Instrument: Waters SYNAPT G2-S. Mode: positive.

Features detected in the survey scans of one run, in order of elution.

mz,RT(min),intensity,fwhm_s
155.972,1.11,4.9e2,44
226.963,1.11,3.9e2,15
289.040,1.19,1.2e3,25
124.040,1.19,1.0e3,17
297.988,1.19,8.6e2,15
300.996,1.19,8.5e2,25
211.943,1.19,6.8e2,35
193.934,1.25,7.7e2,37
245.159,1.25,7.0e2,28
166.958,1.25,2.8e2,40
223.068,1.33,1.5e3,17
261.027,1.33,1.1e3,13
184.979,1.33,1.1e3,12
227.079,1.33,1.0e3,24
195.002,1.33,8.9e2,28
249.061,1.33,7.0e2,20
138.971,1.33,6.2e2,25
143.002,1.39,1.4e3,20
143.951,1.39,1.3e3,17
253.953,1.39,1.1e3,24
124.991,1.39,1.1e3,15
235.942,1.39,7.8e2,28
114.948,1.39,6.7e2,17
159.945,1.39,6.4e2,17
114.967,1.39,5.7e2,37
174.968,1.39,5.3e2,28
117.071,1.39,5.1e2,28
141.971,1.39,4.5e2,28
189.007,1.47,7.2e2,53
104.108,1.47,5.6e2,37
144.045,1.47,3.4e2,45
168.923,1.47,2.9e2,25
192.980,1.52,1.5e3,17
353.039,1.52,1.4e3,15
236.970,1.52,1.3e3,20
193.003,1.52,1.3e3,12
275.992,1.52,1.2e3,32
122.024,1.52,8.8e2,17
221.982,1.52,7.4e2,20
247.013,1.52,5.2e2,24
417.987,1.52,5.1e2,15
306.080,1.58,1.1e3,15
173.961,1.58,7.2e2,48
246.133,1.58,6.5e2,20
116.974,1.58,4.4e2,23
160.095,1.58,2.7e2,28
174.128,1.58,2.4e2,28
179.917,1.66,9.9e2,74
274.922,1.66,7.3e2,45
222.959,1.66,6.2e2,57
250.954,1.66,4.9e2,28
218.868,1.66,4.1e2,33
228.123,1.66,3.7e2,20
197.908,1.66,3.5e2,37
185.927,1.72,4.9e2,60
101.940,1.72,4.8e2,53
193.131,1.72,4.6e2,32
180.101,1.72,4.2e2,17
173.931,1.72,4.1e2,53
133.911,1.72,3.7e2,40
168.917,1.72,3.3e2,40
169.933,1.72,3.1e2,28
182.962,1.72,2.6e2,17
142.065,1.80,1.5e3,53
150.914,1.80,8.5e2,61
270.907,1.80,6.6e2,45
227.883,1.80,6.5e2,48
213.922,1.80,6.0e2,28
201.073,1.80,5.9e2,28
188.938,1.80,5.4e2,23
103.955,1.80,4.6e2,40
301.076,1.80,4.0e2,57
196.887,1.80,2.6e2,28
310.176,1.86,1.1e3,17
267.134,1.86,9.2e2,20
251.905,1.86,4.5e2,24
296.904,1.86,3.2e2,21
127.033,1.94,8.6e2,20
215.138,1.94,7.7e2,29
259.113,2.00,1.1e3,34
414.268,2.00,6.1e2,37
175.087,2.00,5.0e2,28
326.206,2.05,1.6e3,20
343.188,2.05,1.3e3,41
327.140,2.05,9.5e2,29
213.124,2.05,7.7e2,45
199.180,2.05,7.7e2,69
133.063,2.05,6.7e2,32
156.077,2.05,6.6e2,33
377.189,2.05,5.1e2,29
345.205,2.14,1.4e3,24
205.097,2.14,1.2e3,12
130.065,2.14,1.1e3,82
145.084,2.14,1.0e3,65
115.054,2.14,9.9e2,82
419.201,2.14,8.8e2,34
309.183,2.14,8.6e2,41
226.107,2.14,8.3e2,17
377.182,2.14,6.4e2,45
468.190,2.14,6.4e2,29
165.068,2.14,6.0e2,37
225.109,2.20,1.6e3,25
136.076,2.20,1.5e3,29
148.004,2.20,1.4e3,40
212.089,2.20,1.0e3,34
287.200,2.20,9.3e2,37
187.108,2.20,7.0e2,25
197.129,2.20,6.6e2,20
514.285,2.20,5.3e2,34
315.191,2.20,5.2e2,25
114.091,2.28,1.3e3,29
177.112,2.28,1.2e3,34
361.196,2.28,1.2e3,17
196.914,2.28,7.9e2,57
267.174,2.28,7.6e2,37
301.074,2.28,7.0e2,49
265.155,2.28,5.0e2,24
245.138,2.34,9.6e2,24
141.070,2.34,7.1e2,32
413.175,2.34,5.7e2,32
158.097,2.42,1.4e3,15
223.093,2.42,1.2e3,25
309.130,2.42,6.9e2,42
136.932,2.42,6.4e2,20
267.122,2.42,6.4e2,49
171.099,2.48,1.4e3,20
119.087,2.48,7.1e2,97
133.101,2.48,5.8e2,49
109.969,2.48,4.5e2,110
414.264,2.48,4.5e2,24
251.125,2.53,1.5e3,15
333.152,2.53,7.8e2,24
138.991,2.53,5.3e2,28
239.089,2.53,4.5e2,45
672.361,2.61,1.0e3,24
399.202,2.61,1.0e3,17
342.239,2.61,9.5e2,20
465.176,2.61,7.2e2,29
407.226,2.67,1.0e3,17
279.169,2.67,9.4e2,33
173.930,2.67,4.9e2,33
177.127,2.67,4.3e2,69
193.930,2.67,4.0e2,73
293.188,2.67,3.8e2,28
149.096,2.75,5.6e2,36
142.967,2.81,1.1e3,57
270.909,2.81,7.9e2,110
209.940,2.81,7.6e2,117
211.144,2.81,6.1e2,20
650.653,2.81,4.6e2,20
169.933,2.81,4.2e2,57
142.984,2.81,3.4e2,37
255.878,2.81,3.2e2,24
209.944,2.89,7.6e2,57
296.905,2.89,4.0e2,57
195.119,2.89,3.4e2,33
196.911,2.95,9.2e2,122
363.217,2.95,7.0e2,15
570.278,2.95,4.5e2,40
301.142,2.95,3.4e2,37
110.009,2.95,2.7e2,28
279.119,3.01,8.4e2,28
210.932,3.01,3.7e2,48
258.885,3.01,3.2e2,57
451.198,3.09,1.1e3,37
249.111,3.09,1.1e3,28
207.099,3.09,6.5e2,52
234.863,3.09,4.2e2,56
230.095,3.09,3.1e2,21
123.117,3.09,2.9e2,20
125.972,3.09,2.7e2,76
116.976,3.15,6.5e2,65
133.076,3.15,3.6e2,56
271.114,3.15,3.1e2,28
203.052,3.15,2.6e2,50
116.973,3.23,7.1e2,17
427.262,3.23,6.5e2,28
376.221,3.23,5.2e2,41
152.923,3.23,5.0e2,101
243.899,3.23,2.8e2,28
225.910,3.23,2.6e2,45
149.023,3.23,2.5e2,20
347.203,3.28,8.2e2,17
179.990,3.28,5.4e2,69
310.936,3.28,4.7e2,68
266.913,3.28,4.6e2,21
217.124,3.28,4.3e2,28
105.962,3.28,2.9e2,68
180.891,3.28,1.8e2,48
111.968,3.36,8.3e2,263
285.880,3.36,3.6e2,60
156.965,3.36,2.9e2,40
140.961,3.36,2.8e2,52
391.170,3.36,2.1e2,17
465.263,3.42,6.0e2,17
178.125,3.42,5.0e2,15
275.887,3.42,4.3e2,52
189.934,3.42,2.5e2,28
173.080,3.48,1.1e3,41
271.151,3.48,9.7e2,15
216.934,3.48,4.1e2,32
140.996,3.48,3.9e2,45
138.971,3.56,8.8e2,16
199.940,3.56,6.4e2,21
138.964,3.56,6.2e2,130
110.976,3.56,5.7e2,20
287.917,3.56,4.7e2,84
215.089,3.56,2.3e2,20
287.146,3.62,6.0e2,23
308.867,3.62,4.5e2,43
780.388,3.62,4.1e2,20
275.890,3.62,3.6e2,25
273.889,3.62,2.9e2,36
245.878,3.62,2.4e2,84
243.120,3.70,1.2e3,25
391.231,3.70,8.2e2,21
414.269,3.70,6.7e2,72
137.964,3.70,6.6e2,258
116.951,3.70,2.1e2,28
158.003,3.70,2.0e2,45
159.957,3.75,1.0e3,56
235.168,3.75,5.3e2,88
219.929,3.75,4.5e2,145
255.878,3.75,3.5e2,53
157.891,3.75,2.6e2,23
218.865,3.75,2.1e2,33
153.920,3.75,1.8e2,33
156.890,3.83,1.1e3,214
237.937,3.83,5.7e2,97
242.890,3.83,5.6e2,118
263.903,3.83,3.9e2,23
234.860,3.83,3.4e2,40
212.880,3.83,2.4e2,64
172.861,3.83,2.1e2,33
197.910,3.89,9.0e2,23
192.929,3.89,7.1e2,76
367.825,3.89,5.0e2,32
258.888,3.89,4.4e2,33
210.941,3.89,4.2e2,28
130.008,3.89,3.5e2,121
209.940,3.95,9.1e2,85
247.891,3.95,6.2e2,80
261.131,3.95,3.5e2,20
116.971,3.95,3.0e2,48
220.932,3.95,2.4e2,33
149.906,4.03,9.0e2,222
135.992,4.03,7.3e2,219
210.938,4.03,3.3e2,96
226.950,4.03,3.2e2,20
178.909,4.03,2.8e2,48
131.967,4.03,2.4e2,25
307.860,4.09,8.5e2,93
435.253,4.09,4.1e2,28
288.919,4.09,3.6e2,109
777.423,4.09,3.3e2,48
127.979,4.09,3.2e2,96
141.935,4.09,2.4e2,53
166.958,4.17,5.4e2,28
193.949,4.17,3.7e2,101
207.984,4.17,3.4e2,84
115.979,4.17,2.4e2,73
270.907,4.22,8.4e2,186
205.082,4.22,5.8e2,41
219.897,4.22,5.6e2,28
201.074,4.22,2.6e2,20
266.915,4.30,5.7e2,141
196.886,4.30,5.1e2,76
478.104,4.30,3.9e2,53
261.129,4.30,3.1e2,64
288.862,4.30,3.0e2,28
375.850,4.30,2.8e2,40
131.970,4.30,2.6e2,25
182.891,4.30,2.6e2,36
238.933,4.30,2.2e2,48
166.932,4.30,1.5e2,40
755.115,4.36,1.3e3,15
291.857,4.36,5.7e2,88
248.903,4.36,3.7e2,124
381.079,4.36,3.4e2,63
125.965,4.36,3.3e2,81
165.922,4.36,3.0e2,64
140.987,4.36,2.3e2,20
172.977,4.42,9.9e2,247
193.940,4.42,3.1e2,35
153.918,4.42,2.4e2,64
445.801,4.42,2.1e2,36
257.136,4.50,1.2e3,25
218.867,4.50,3.2e2,28
140.961,4.50,3.0e2,36
134.943,4.50,1.9e2,33
188.938,4.55,7.8e2,106
250.954,4.55,5.5e2,81
279.861,4.55,5.4e2,32
275.888,4.55,5.1e2,84
234.863,4.55,4.2e2,63
110.009,4.55,3.7e2,125
104.009,4.55,3.6e2,80
479.282,4.55,3.4e2,35
182.932,4.55,2.8e2,101
104.955,4.55,2.4e2,40
396.793,4.55,2.2e2,36
124.977,4.55,2.0e2,51
143.959,4.63,5.7e2,23
144.992,4.63,5.3e2,56
108.962,4.63,4.6e2,193
173.933,4.63,2.5e2,20
112.976,4.63,2.2e2,68
146.952,4.63,2.0e2,33
194.117,4.69,1.5e3,101
236.168,4.69,3.3e2,40
273.890,4.69,3.1e2,88
251.896,4.69,3.0e2,40
329.845,4.69,2.4e2,36
311.932,4.69,2.4e2,32
114.092,4.69,1.7e2,21
114.963,4.77,5.5e2,41
273.164,4.77,4.9e2,48
331.884,4.77,4.5e2,41
230.891,4.77,4.4e2,40
197.890,4.77,2.9e2,41
178.123,4.77,2.2e2,28
260.885,4.77,2.0e2,68
142.966,4.83,1.5e3,259
184.885,4.83,1.5e3,281
197.917,4.83,9.4e2,81
227.883,4.83,9.2e2,194
101.940,4.83,7.1e2,137
110.961,4.83,3.5e2,112
411.755,4.83,2.9e2,69
402.806,4.83,2.8e2,137
172.861,4.83,2.3e2,81
297.836,4.83,1.8e2,84
102.013,4.89,9.6e2,141
296.904,4.89,2.8e2,84
252.898,4.89,2.7e2,56
179.938,4.89,1.6e2,36
279.864,4.97,7.5e2,56
177.127,4.97,6.4e2,20
235.133,4.97,6.1e2,40
217.081,4.97,4.9e2,25
273.856,4.97,4.5e2,49
185.924,4.97,4.0e2,41
219.933,4.97,2.9e2,36
105.954,4.97,2.4e2,28
267.118,5.02,7.2e2,12
214.917,5.02,6.7e2,84
128.971,5.02,3.2e2,132
189.945,5.02,2.9e2,101
142.991,5.02,2.7e2,28
181.986,5.02,2.3e2,56
193.945,5.02,2.2e2,36
223.906,5.10,9.7e2,181
124.956,5.10,8.9e2,178
237.935,5.10,7.0e2,28
262.857,5.10,5.7e2,104
197.908,5.10,5.5e2,101
149.927,5.10,4.4e2,80
133.912,5.10,4.3e2,193
282.221,5.10,4.1e2,172
216.933,5.10,4.0e2,68
206.948,5.10,3.8e2,145
219.926,5.10,3.3e2,48
317.852,5.10,3.1e2,91
210.941,5.10,3.0e2,20
221.164,5.10,2.6e2,20
220.936,5.10,2.2e2,56
130.049,5.10,2.1e2,32
161.096,5.16,9.4e2,28
367.827,5.16,4.7e2,76
255.880,5.16,3.6e2,40
199.943,5.16,2.8e2,80
215.088,5.16,2.4e2,36
375.848,5.16,2.1e2,33
253.144,5.16,1.6e2,25
286.920,5.24,1.5e3,182
138.990,5.24,9.5e2,81
291.858,5.24,7.3e2,28
237.939,5.24,6.3e2,56
213.888,5.24,6.3e2,121
385.838,5.24,4.0e2,93
218.864,5.24,2.7e2,60
133.975,5.24,2.2e2,88
292.855,5.24,2.2e2,32
141.073,5.24,2.0e2,32
329.807,5.24,1.9e2,73
168.925,5.24,1.9e2,32
100.932,5.24,1.8e2,48
227.884,5.30,9.0e2,56
241.883,5.30,7.7e2,56
103.956,5.30,7.3e2,73
246.894,5.30,5.7e2,96
213.109,5.30,4.4e2,25
139.963,5.30,2.3e2,45
154.967,5.30,2.1e2,32
193.916,5.35,9.0e2,121
301.074,5.35,7.3e2,156
101.964,5.35,4.6e2,45
310.935,5.35,3.9e2,40
144.982,5.35,3.2e2,181
311.938,5.35,2.7e2,23
